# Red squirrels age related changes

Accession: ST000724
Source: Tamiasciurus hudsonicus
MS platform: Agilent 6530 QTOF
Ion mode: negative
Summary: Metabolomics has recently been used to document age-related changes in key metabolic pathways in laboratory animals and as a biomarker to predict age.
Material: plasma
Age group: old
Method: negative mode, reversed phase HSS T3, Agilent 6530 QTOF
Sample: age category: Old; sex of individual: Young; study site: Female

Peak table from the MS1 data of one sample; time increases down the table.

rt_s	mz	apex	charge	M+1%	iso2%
1046	298.184	3.7e3	1	28	-
1046	417.209	2.2e3	1	26	-
1046	177.164	1.3e3	-	-	-
1046	359.171	6.4e3	1	20	-
1046	423.166	3.4e3	1	30	-
1046	335.220	1.3e3	-	-	-
1046	221.843	1.3e3	-	-	-
1047	410.222	4.8e3	1	29	37
1047	374.245	1.8e3	1	31	-
1047	637.356	1.7e3	1	43	-
1049	245.092	2.7e3	-	-	-
1050	295.075	4.6e3	1	21	30
1050	141.127	1.4e3	-	-	-
1050	255.121	5.7e3	1	14	-
1051	349.204	1.3e3	-	-	-
1052	285.207	2.2e3	1	22	-
1053	337.238	1.3e3	-	-	-
1053	146.938	1.3e3	-	-	-
1053	489.284	1.2e3	-	-	-
1054	333.206	3.7e3	1	28	-
1055	329.153	2.2e3	1	20	-
1055	361.164	2.2e3	1	27	-
1055	283.157	1.5e3	-	-	-
1056	219.848	1.5e3	-	-	-
1057	239.165	4.1e3	1	14	-
1057	666.292	1.7e3	-	-	-
1058	355.210	8.0e3	1	21	-
1058	323.199	7.1e3	1	19	36
1058	412.087	3.3e3	1	32	69
1058	345.181	3.3e3	1	23	38
1058	423.197	2.1e3	-	-	-
1058	469.227	1.9e3	-	-	-
1058	356.212	1.7e3	-	-	-
1059	417.190	1.4e3	-	-	-
1059	413.172	1.2e3	-	-	-
1060	541.336	2.3e3	1	29	-
1061	279.867	1.3e3	-	-	-
1061	463.235	2.2e3	1	22	-
1062	263.071	1.7e3	-	-	-
1062	259.191	1.2e3	-	-	-
1063	498.289	2.0e3	1	37	-
1065	207.932	1.3e3	-	-	-
1066	432.239	4.7e3	1	26	-
1066	309.171	3.7e3	1	22	-
1067	248.961	1.4e3	-	-	-
1069	331.191	1.8e3	-	-	-
1070	293.176	4.9e3	1	25	-
1070	351.218	1.9e3	-	-	-
1070	201.889	1.5e3	-	-	-
1070	525.272	4.0e3	1	37	-
1070	651.339	1.7e3	1	49	-
1070	243.160	1.5e3	-	-	-
1071	404.697	1.6e3	2	30	-
1071	527.278	2.9e3	1	32	37
1071	514.284	1.4e3	1	46	-
1072	559.288	2.5e3	1	39	-
1072	333.207	2.3e3	-	-	-
1072	637.356	1.7e3	1	43	-
1072	549.260	1.2e3	1	38	-
1073	590.318	1.5e3	1	44	-
1073	721.341	2.8e3	1	35	-
1074	404.196	2.7e3	-	-	-
1074	255.160	1.4e3	-	-	-
1075	495.260	2.7e3	-	-	-
1075	306.078	3.6e3	1	27	-
1075	329.233	1.6e3	-	-	-
1076	594.303	2.0e3	1	39	-
1077	511.259	1.7e3	1	48	-
1078	349.203	1.5e3	-	-	-
1079	267.848	1.3e3	-	-	-
1079	627.375	3.7e3	1	43	12
1081	279.867	1.4e3	-	-	-
1081	551.530	1.3e3	-	-	-
1081	543.298	4.6e3	1	32	-
1082	527.287	7.1e3	1	29	10
1082	531.309	4.0e3	1	33	38
1083	513.273	2.1e3	-	-	-
1083	242.946	1.9e3	-	-	-
1085	594.306	1.6e3	-	-	-
1086	525.342	2.3e3	1	40	-
1087	673.308	1.7e3	1	45	-
1087	243.160	6.6e3	1	19	-
1088	259.191	5.9e3	1	18	-
1088	349.199	1.2e3	-	-	-
1089	257.176	2.8e3	-	-	-
1090	146.936	1.4e3	-	-	-
1090	229.181	1.2e3	-	-	-
1090	654.358	2.0e3	1	37	-
1091	374.255	2.1e3	-	-	-
1091	289.120	1.2e3	-	-	-
1094	331.192	2.8e3	-	-	-
1095	495.259	1.3e3	-	-	-
1095	146.939	1.2e3	-	-	-
1097	475.307	1.5e3	-	-	-
1097	339.103	1.9e3	-	-	-
1098	333.207	5.8e3	1	26	-
1098	498.289	2.1e3	1	33	-
1098	281.137	1.9e3	-	-	-
1098	279.865	1.3e3	-	-	-
1099	255.158	1.4e3	-	-	-
1099	229.180	1.8e3	-	-	-
1100	201.889	1.6e3	-	-	-
1100	511.259	1.2e3	-	-	-
1101	246.075	1.2e3	-	-	-
1102	651.339	6.6e3	1	37	-
1102	633.329	4.0e3	1	36	-
1102	417.215	1.8e3	1	28	-
1102	267.850	1.3e3	-	-	-
1102	327.218	1.2e3	-	-	-
1102	541.338	6.0e3	1	34	11
1103	531.309	2.2e3	1	34	55
1103	371.244	1.3e3	-	-	-
1103	239.165	2.5e3	1	21	-
1103	325.202	2.1e3	-	-	-
1103	672.297	1.3e3	-	-	-
1104	982.992	1.3e3	-	-	-
1105	671.293	2.8e3	-	-	-
1105	623.343	1.7e3	1	34	-
1105	190.926	1.4e3	-	-	-
1106	285.207	3.9e3	1	17	-
1107	660.168	4.5e3	1	43	11
1108	146.938	1.3e3	-	-	-
1108	443.229	1.3e3	-	-	-
1110	477.249	5.9e3	1	28	9
1110	227.165	1.3e3	-	-	-
1111	495.261	1.5e3	1	36	-
1111	497.275	1.8e3	1	47	-
1112	213.149	2.1e3	-	-	-
1113	319.961	1.4e3	-	-	-
1113	333.207	3.6e3	1	27	-
1113	134.892	2.3e3	-	-	-
1113	201.889	1.9e3	-	-	-
1114	317.964	1.9e3	-	-	-
1114	409.187	1.6e3	-	-	-
1114	300.201	1.9e3	-	-	-
1114	125.873	1.5e3	-	-	-
1114	287.612	1.2e3	-	-	-
1115	572.243	5.8e3	1	33	46
1115	650.263	3.8e3	-	-	-
1115	289.112	2.9e3	-	-	-
1115	435.203	2.3e3	1	31	-
1115	229.180	1.7e3	-	-	-
1115	221.843	1.6e3	-	-	-
1115	170.870	1.3e3	-	-	-
1115	235.858	1.2e3	-	-	-
1116	257.819	3.1e3	-	-	-
1116	644.245	2.5e3	1	50	18
1116	640.231	1.7e3	1	42	41
1116	187.874	1.3e3	-	-	-
1116	267.848	1.3e3	-	-	-
1116	164.837	1.2e3	-	-	-
1116	718.251	1.2e3	-	-	-
1116	203.885	1.3e3	-	-	-
1117	219.848	2.0e3	1	21	-
1117	217.865	1.9e3	-	-	-
1117	215.869	2.8e3	-	-	-
1117	267.114	2.3e3	-	-	-
1117	265.853	1.8e3	-	-	-
1118	637.359	6.1e3	1	35	-
1118	233.861	2.0e3	-	-	-
1118	331.191	1.5e3	-	-	-
1118	447.136	1.5e3	-	-	-
1118	255.822	2.8e3	-	-	-
1119	279.867	1.8e3	-	-	-
1119	982.991	1.3e3	1	25	-
1120	719.325	2.7e3	1	31	12
1120	163.113	2.2e3	-	-	-
1120	649.323	2.1e3	-	-	-
1120	269.839	1.9e3	-	-	-
1121	239.164	3.6e3	1	14	-
1121	216.167	1.6e3	-	-	-
1121	317.213	1.5e3	-	-	-
1121	283.153	1.7e3	-	-	-
1122	207.052	1.2e3	-	-	-
1123	287.093	1.6e3	-	-	-
1123	285.207	2.8e3	1	18	-
1124	639.374	2.1e3	1	39	-
1125	419.228	2.4e3	1	17	-
1125	673.308	3.2e3	-	-	-
1125	569.280	2.3e3	-	-	-
1125	583.305	1.3e3	-	-	-
1126	541.338	5.5e3	1	40	-
1126	531.309	2.0e3	1	24	48
1126	665.390	5.0e3	1	41	14
1126	242.950	1.9e3	-	-	-
1127	674.313	1.2e3	-	-	-
1128	723.355	1.5e3	1	39	-
1129	491.300	2.7e3	1	34	-
1129	257.175	2.5e3	-	-	-
1130	327.218	4.4e3	1	22	-
1130	349.198	1.2e3	-	-	-
1131	239.165	2.1e3	1	19	-
1132	631.314	2.0e3	1	36	-
1132	190.928	1.9e3	-	-	-
1132	343.246	1.3e3	-	-	-
1132	333.207	2.3e3	1	36	-
1133	343.250	1.3e3	-	-	-
1133	358.155	1.4e3	-	-	-
1134	627.375	3.7e3	1	30	9
1134	653.354	2.7e3	1	39	-
